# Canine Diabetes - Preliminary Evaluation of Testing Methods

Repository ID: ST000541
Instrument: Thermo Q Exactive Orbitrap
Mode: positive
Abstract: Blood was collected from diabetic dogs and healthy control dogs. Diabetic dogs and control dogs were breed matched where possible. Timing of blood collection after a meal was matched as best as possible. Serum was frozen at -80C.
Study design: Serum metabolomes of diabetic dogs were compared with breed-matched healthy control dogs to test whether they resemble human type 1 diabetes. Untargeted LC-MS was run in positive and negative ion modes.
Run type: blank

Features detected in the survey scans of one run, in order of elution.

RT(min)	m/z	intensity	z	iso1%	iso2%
13.50	410.3466	7.2e4	-	-	-
13.52	224.0109	1.5e5	-	-	-
13.52	109.9911	6.8e4	-	-	-
13.53	167.0334	4.1e5	1	10	-
13.53	78.9987	9.8e4	-	-	-
13.53	220.5961	8.0e4	-	-	-
13.53	354.2841	6.7e4	-	-	-
13.54	149.0230	5.0e5	-	-	-
13.54	239.2000	7.9e4	-	-	-
13.54	151.0967	6.8e4	-	-	-
13.54	229.5823	6.5e4	-	-	-
13.54	282.2782	1.4e5	-	-	-
13.54	300.2889	1.0e5	-	-	-
13.54	173.5198	7.6e4	-	-	-
13.54	322.2707	7.5e4	-	-	-
13.55	336.3098	8.2e4	-	-	-
13.55	238.9424	7.1e4	-	-	-
13.55	225.1480	1.5e5	-	-	-
13.55	88.5089	1.3e5	-	-	-
13.55	180.9893	1.2e5	-	-	-
13.56	223.9877	5.4e5	-	-	-
13.56	70.9910	1.5e5	-	-	-
13.56	337.1035	4.0e5	1	22	-
13.56	229.1429	1.1e5	-	-	-
13.56	366.3206	8.7e4	-	-	-
13.57	149.0594	1.5e5	-	-	-
13.58	200.1721	1.2e5	-	-	-
13.58	102.0657	1.0e5	-	-	-
13.58	113.0352	8.2e4	-	-	-
13.58	130.5331	2.3e5	-	-	-
13.58	202.5088	1.2e5	-	-	-
13.58	92.0064	1.0e5	-	-	-
13.58	247.6012	1.0e5	-	-	-
13.58	445.3106	8.2e4	-	-	-
13.59	181.1583	1.4e5	-	-	-
13.59	457.3027	9.5e4	-	-	-
13.59	102.0548	7.1e4	-	-	-
13.59	269.1146	2.2e5	2	22	-
13.59	396.1069	8.4e4	-	-	-
13.59	142.1226	8.2e4	-	-	-
13.59	270.1123	8.1e4	-	-	-
13.59	249.5992	7.6e4	-	-	-
13.60	444.3076	3.7e5	-	-	-
13.60	248.6012	2.0e5	2	26	-
13.60	239.6150	1.4e5	-	-	-
13.60	271.2260	1.3e5	-	-	-
13.60	260.1280	1.2e5	-	-	-
13.60	70.9910	1.5e5	-	-	-
13.60	499.3134	6.6e4	-	-	-
13.60	167.9982	3.1e5	-	-	-
13.62	322.2944	7.2e4	-	-	-
13.62	410.3464	6.8e4	-	-	-
13.63	70.9909	1.5e5	-	-	-
13.63	111.0538	1.5e5	-	-	-
13.63	109.9896	8.2e4	-	-	-
13.63	327.2497	8.1e4	-	-	-
13.64	247.2260	3.8e5	1	20	-
13.64	264.2525	9.4e4	-	-	-
13.64	107.0701	7.5e4	-	-	-
13.64	99.0138	2.4e5	-	-	-
13.64	88.5089	1.5e5	-	-	-
13.64	196.9932	9.2e4	-	-	-
13.64	225.2207	7.0e4	-	-	-
13.65	91.0084	3.3e5	-	-	-
13.66	113.5180	4.8e5	-	-	-
13.66	70.9909	1.8e5	-	-	-
13.66	90.0085	1.6e5	-	-	-
13.66	114.5176	1.0e5	-	-	-
13.66	106.0288	7.6e4	-	-	-
13.66	92.5031	3.0e5	-	-	-
13.66	240.2312	1.6e5	-	-	-
13.66	101.0115	7.1e4	-	-	-
13.66	153.1271	1.0e5	-	-	-
13.66	165.9825	8.7e4	-	-	-
13.67	126.9718	8.3e4	-	-	-
13.67	111.9866	1.1e5	-	-	-
13.68	111.0529	2.1e5	-	-	-
13.68	82.0221	2.0e5	-	-	-
13.68	282.2783	1.2e5	1	15	-
13.68	251.1268	9.2e4	-	-	-
13.68	177.0542	8.2e4	-	-	-
13.68	300.2887	7.5e4	-	-	-
13.68	91.0084	3.4e5	-	-	-
13.68	92.0063	9.5e4	-	-	-
13.69	92.5031	2.6e5	-	-	-
13.69	366.3204	6.6e4	-	-	-
13.70	92.0062	1.5e5	-	-	-
13.70	265.2152	7.5e4	-	-	-
13.71	111.9882	8.2e4	-	-	-
13.71	92.5031	2.8e5	-	-	-
13.71	114.5163	1.1e5	-	-	-
13.71	258.2785	8.7e4	-	-	-
13.72	211.2051	1.4e5	-	-	-
13.73	131.0222	1.6e5	-	-	-
13.74	111.1418	8.6e4	-	-	-
13.74	110.8970	8.6e4	-	-	-
13.74	123.0801	7.7e4	-	-	-
13.74	111.0539	1.3e5	-	-	-
13.74	256.2625	1.0e5	-	-	-
13.75	316.3200	1.8e5	-	-	-
13.75	272.2940	6.5e4	-	-	-
13.76	88.5089	1.6e5	-	-	-
13.76	149.9877	1.2e5	-	-	-
13.76	297.2415	6.6e4	-	-	-
13.77	261.4646	8.6e4	-	-	-
13.77	102.0548	6.7e4	-	-	-
13.77	111.1427	7.4e4	-	-	-
13.77	110.8985	7.5e4	-	-	-
13.78	82.0221	1.6e5	-	-	-
13.78	252.5744	8.0e4	-	-	-
13.78	279.1008	5.7e5	1	17	-
13.78	92.5031	2.6e5	-	-	-
13.78	251.0693	2.2e5	1	22	-
13.78	347.1242	2.5e5	1	23	-
13.78	325.1424	1.3e5	-	-	-
13.78	92.0064	1.1e5	-	-	-
13.79	91.0274	1.6e5	-	-	-
13.79	267.1947	9.4e4	-	-	-
13.80	92.5029	2.6e5	-	-	-
13.80	83.5169	7.0e4	-	-	-
13.80	91.0084	3.2e5	-	-	-
13.80	88.5088	1.4e5	-	-	-
13.80	112.0489	1.2e5	-	-	-
13.80	114.5178	9.2e4	-	-	-
13.80	110.0519	7.9e4	-	-	-
13.80	129.5243	7.7e4	-	-	-
13.80	123.0449	6.7e4	-	-	-
13.80	110.9900	3.1e5	-	-	-
13.80	125.5294	2.2e5	-	-	-
13.80	111.9861	1.1e5	-	-	-
13.81	70.9910	1.9e5	-	-	-
13.81	102.0071	7.9e4	-	-	-
13.81	109.9899	7.7e4	-	-	-
13.82	92.0063	1.2e5	-	-	-
13.83	110.0501	7.7e4	-	-	-
13.83	219.1739	8.2e4	-	-	-
13.83	194.0044	6.7e4	-	-	-
13.83	88.5089	1.4e5	-	-	-
13.83	114.5161	1.0e5	-	-	-
13.83	92.0063	7.7e4	-	-	-
13.84	120.0555	7.0e4	-	-	-
13.84	101.0114	7.9e4	-	-	-
13.86	452.2392	7.1e4	-	-	-
13.86	92.5031	3.0e5	-	-	-
13.87	366.3205	7.3e4	-	-	-
13.87	91.0274	1.5e5	-	-	-
13.87	92.0062	1.2e5	-	-	-
13.88	88.5088	1.4e5	-	-	-
13.88	112.0502	1.2e5	-	-	-
13.89	406.1374	2.2e5	1	30	23
13.89	445.2550	8.2e4	-	-	-
13.89	405.2616	1.5e5	-	-	-
13.89	297.0816	1.5e5	1	32	-
13.89	242.5323	6.7e4	-	-	-
13.90	371.1001	2.2e5	-	-	-
13.90	234.5456	2.0e5	2	37	-
13.90	190.0709	1.2e5	-	-	-
13.90	223.0626	1.1e5	-	-	-
13.90	372.1008	9.1e4	-	-	-
13.90	299.2571	8.6e4	-	-	-
13.91	99.0138	2.3e5	-	-	-
13.92	90.0085	1.3e5	-	-	-
13.92	196.4934	1.3e5	-	-	-
13.92	282.9094	2.4e5	-	-	-
13.92	111.9862	1.1e5	-	-	-
13.92	261.4647	8.1e4	-	-	-
13.92	354.9311	7.8e4	-	-	-
13.93	70.9910	1.8e5	-	-	-
13.93	121.0152	8.0e4	-	-	-
13.93	110.9881	2.7e5	-	-	-
13.93	98.9609	8.1e4	-	-	-
13.94	77.9985	1.1e5	-	-	-
13.94	272.2576	9.6e4	-	-	-
13.94	110.8967	7.8e4	-	-	-
13.94	707.1663	1.3e5	-	-	-
13.94	322.2942	1.3e5	-	-	-
13.94	111.1422	9.9e4	-	-	-
13.94	305.2675	1.1e5	-	-	-
13.94	92.0064	1.1e5	-	-	-
13.94	110.8990	7.4e4	-	-	-
13.95	91.0083	3.7e5	-	-	-
13.95	327.2495	2.0e5	-	-	-
13.95	94.5457	7.4e4	-	-	-
13.95	114.5164	9.9e4	-	-	-
13.96	93.5030	1.2e5	-	-	-
13.96	237.1845	8.2e4	-	-	-
13.96	225.2206	1.1e5	-	-	-
13.96	709.1654	7.6e4	-	-	-
13.97	702.2125	2.8e5	-	-	-
13.97	454.3731	8.0e4	-	-	-
13.97	243.1348	9.1e4	-	-	-
13.98	316.3202	1.4e5	-	-	-
13.99	100.0138	1.8e5	-	-	-
13.99	102.0657	7.9e4	-	-	-
13.99	212.6267	6.8e4	-	-	-
13.99	704.2110	1.7e5	-	-	-
13.99	325.1422	1.6e5	1	21	-
13.99	131.4929	6.7e4	-	-	-
14.00	91.0055	1.5e5	-	-	-
14.00	102.0656	8.6e4	-	-	-
14.00	95.0604	9.3e4	-	-	-
14.00	110.9892	2.9e5	-	-	-
14.00	111.9858	1.1e5	-	-	-
14.00	708.1675	8.8e4	-	-	-
14.00	293.1738	8.2e4	-	-	-
14.01	82.0221	1.3e5	-	-	-
14.01	181.9878	5.1e5	-	-	-
14.01	130.0348	1.1e5	-	-	-
14.01	271.2260	8.2e4	-	-	-
14.02	703.2131	1.8e5	-	-	-
14.02	70.9910	1.7e5	-	-	-
14.02	88.5089	1.6e5	-	-	-
14.03	118.5267	7.0e4	-	-	-
14.03	367.3352	6.8e4	-	-	-
14.04	187.9834	1.1e5	-	-	-
14.04	705.2102	1.0e5	-	-	-
14.04	269.2101	8.2e4	-	-	-
14.05	410.3466	2.0e5	-	-	-
14.05	82.0219	1.1e5	-	-	-
14.05	197.1532	9.4e4	-	-	-
14.05	322.2944	6.6e4	-	-	-
14.05	92.0064	1.2e5	-	-	-
14.05	415.3016	8.6e4	-	-	-
14.05	281.9129	7.6e4	-	-	-
14.06	91.0084	3.6e5	-	-	-
14.06	156.9903	5.0e5	-	-	-
14.06	229.0852	7.3e4	-	-	-
14.06	74.0964	2.1e5	-	-	-
14.06	327.0772	9.3e4	-	-	-
14.06	111.1412	8.2e4	-	-	-
14.06	110.8973	8.1e4	-	-	-
14.07	82.0221	1.1e5	-	-	-
14.07	111.1438	8.7e4	-	-	-
14.07	70.9910	1.9e5	-	-	-
14.07	82.5371	6.6e4	-	-	-
14.08	88.5089	1.3e5	-	-	-
14.08	82.0221	1.2e5	-	-	-
14.09	91.0274	1.2e5	-	-	-
14.09	293.1738	8.1e4	-	-	-
14.09	92.5032	3.1e5	-	-	-
14.09	109.9899	7.1e4	-	-	-
14.10	208.2055	7.8e4	-	-	-
14.10	91.0084	3.8e5	-	-	-
14.10	177.1131	8.5e4	-	-	-
14.11	261.2418	1.1e5	-	-	-
14.11	283.2237	3.0e5	1	18	-
14.11	111.0508	3.5e5	-	-	-
14.11	371.2757	3.1e5	1	25	-
14.11	91.0055	1.4e5	-	-	-
14.11	91.0273	1.2e5	-	-	-
14.12	97.0760	3.1e5	-	-	-
14.12	70.9910	2.3e5	-	-	-
14.12	102.0657	9.7e4	-	-	-
14.12	366.3204	5.1e5	1	20	-
14.12	114.5179	6.5e4	-	-	-
14.12	249.1842	5.7e5	1	17	-
14.12	349.2937	2.1e5	1	19	-
14.12	112.0503	1.2e5	-	-	-
14.12	295.2258	1.1e5	-	-	-
14.13	91.0273	8.9e4	-	-	-
14.14	158.9858	2.0e5	-	-	-
14.14	88.5089	1.2e5	-	-	-
14.14	169.1584	7.7e4	-	-	-
14.14	101.0115	7.1e4	-	-	-
14.14	114.5169	8.4e4	-	-	-
14.15	363.2188	4.9e5	1	24	-
14.15	251.0991	9.3e4	-	-	-
14.15	300.2889	1.8e5	1	18	-
14.15	111.0537	1.7e5	-	-	-
14.16	82.0220	1.0e5	-	-	-
14.16	271.2261	8.3e4	-	-	-
14.16	152.0464	6.7e4	-	-	-
14.17	92.0064	1.2e5	-	-	-
14.17	114.5179	7.9e4	-	-	-
14.18	219.6064	2.3e5	2	31	-
14.18	228.5925	2.0e5	2	23	-
14.18	308.2211	8.8e4	-	-	-
14.18	336.2161	8.2e4	-	-	-
14.18	320.0578	8.2e4	-	-	-
14.18	199.0935	8.0e4	-	-	-
14.19	203.1061	5.0e5	1	15	-
14.19	322.2367	3.6e5	1	23	-
14.19	299.1610	2.6e5	-	-	-
14.19	228.2680	2.5e5	1	24	-
14.19	318.0625	2.4e5	-	-	-
14.19	161.0956	2.3e5	-	-	-
14.19	208.0794	1.8e5	-	-	-
14.19	255.2310	1.8e5	1	15	-
14.19	207.0792	9.8e4	-	-	-
14.19	229.5903	7.1e4	-	-	-
14.19	262.1433	7.0e4	-	-	-
14.19	327.2496	5.7e5	1	20	-
14.19	305.2677	3.2e5	1	20	-
14.19	82.0219	8.0e4	-	-	-
14.20	91.0274	1.2e5	-	-	-
14.20	102.0658	8.8e4	-	-	-
14.20	207.1738	7.3e4	-	-	-
14.20	365.1526	7.0e4	-	-	-
14.21	111.0536	1.9e5	-	-	-
14.21	213.1843	2.8e5	1	17	-
14.21	82.0220	7.3e4	-	-	-
14.22	94.0451	4.0e5	-	-	-
14.22	70.9910	1.8e5	-	-	-
14.22	239.2364	6.9e4	-	-	-
14.23	82.0221	1.0e5	-	-	-
14.24	91.0084	3.5e5	-	-	-
14.24	101.5086	1.8e5	-	-	-
14.24	77.5002	6.9e4	-	-	-
14.24	91.0274	8.5e4	-	-	-
14.25	283.2623	2.8e5	1	22	-
14.25	92.0063	1.3e5	-	-	-
14.25	78.9987	1.0e5	-	-	-
14.25	119.0816	1.0e5	-	-	-
14.26	88.5089	1.2e5	-	-	-
14.26	91.0274	8.2e4	-	-	-
14.26	365.1343	1.2e5	-	-	-
14.27	94.0451	3.7e5	-	-	-
14.27	110.9893	3.2e5	-	-	-
14.27	131.4946	7.9e4	-	-	-
14.27	327.9328	6.8e4	-	-	-
14.28	111.0541	1.2e5	-	-	-
14.28	163.0750	1.1e5	-	-	-
14.28	137.0593	1.0e5	-	-	-
14.28	200.1110	7.6e4	-	-	-
14.28	261.2418	2.6e5	1	18	-
14.28	139.0750	1.7e5	-	-	-
14.28	278.2687	6.8e4	-	-	-
14.29	251.1998	5.1e5	1	19	-
14.29	283.2238	3.9e5	1	19	-
14.29	274.2158	1.1e5	-	-	-
14.29	281.2468	8.2e4	-	-	-
14.29	131.4927	7.0e4	-	-	-
14.29	502.3729	1.2e5	1	26	-
14.30	91.0274	8.6e4	-	-	-
14.30	295.2260	9.7e4	-	-	-
14.31	253.2156	8.9e4	-	-	-
14.31	328.3202	8.1e4	-	-	-
14.31	102.0656	1.2e5	-	-	-
14.31	198.0169	6.8e4	-	-	-
14.31	70.9910	1.8e5	-	-	-
14.31	130.0608	6.9e4	-	-	-
14.32	82.0221	9.0e4	-	-	-
14.32	286.2732	8.4e4	-	-	-
14.32	291.2287	2.2e5	1	20	-
14.32	88.0756	2.1e5	-	-	-
14.33	94.0451	3.7e5	-	-	-
14.33	269.2468	2.9e5	1	20	-
14.33	91.0274	8.9e4	-	-	-
14.34	70.9910	1.6e5	-	-	-
14.35	195.1738	9.7e4	-	-	-
14.35	702.5345	8.8e4	1	45	-
14.35	94.0450	3.0e5	-	-	-
14.35	458.3467	1.9e5	1	27	-
14.35	463.3022	9.0e4	-	-	-
14.36	70.9910	1.8e5	-	-	-
14.36	93.5030	9.1e4	-	-	-
14.36	114.5176	8.8e4	-	-	-
14.37	102.0657	8.7e4	-	-	-
14.38	94.0451	2.9e5	-	-	-
14.38	92.0063	1.2e5	-	-	-
14.38	570.4561	9.8e4	-	-	-
14.39	82.0221	8.5e4	-	-	-
14.39	142.5260	6.9e4	-	-	-
14.40	110.9892	3.2e5	-	-	-
14.40	310.3094	1.5e5	1	22	-
14.40	111.1420	1.0e5	-	-	-
14.40	328.3200	1.8e5	1	24	-
14.40	70.9910	1.6e5	-	-	-
14.40	102.0656	8.5e4	-	-	-
14.40	114.5175	7.1e4	-	-	-
14.41	91.0084	3.9e5	-	-	-
14.41	110.8969	8.7e4	-	-	-
14.41	92.0064	1.0e5	-	-	-
14.41	658.5096	9.9e4	-	-	-
14.42	414.3202	3.1e5	1	25	-
14.42	102.0656	7.9e4	-	-	-
14.42	98.9608	7.8e4	-	-	-
14.42	111.1441	7.4e4	-	-	-
14.42	397.2937	6.6e4	-	-	-
14.42	70.9910	1.9e5	-	-	-
14.42	112.0503	1.3e5	-	-	-
14.43	419.2757	2.2e5	1	23	-
14.43	114.5177	7.8e4	-	-	-
14.43	556.4421	7.2e4	-	-	-
14.43	98.5149	8.6e4	-	-	-
14.43	284.2661	1.1e5	-	-	-
14.44	176.9524	1.1e5	-	-	-
14.44	90.0085	1.1e5	-	-	-
14.44	365.1528	6.9e4	-	-	-
14.45	241.2154	1.2e5	-	-	-
14.45	125.0960	8.1e4	-	-	-
14.45	91.0084	3.4e5	-	-	-
14.46	110.9894	3.1e5	-	-	-
14.46	111.9871	1.2e5	-	-	-
14.47	78.9987	1.1e5	-	-	-
14.47	145.9537	1.0e5	-	-	-
14.47	227.2000	2.1e5	-	-	-
14.47	88.5089	1.1e5	-	-	-
14.47	221.1531	9.5e4	-	-	-
14.48	111.0527	2.4e5	-	-	-
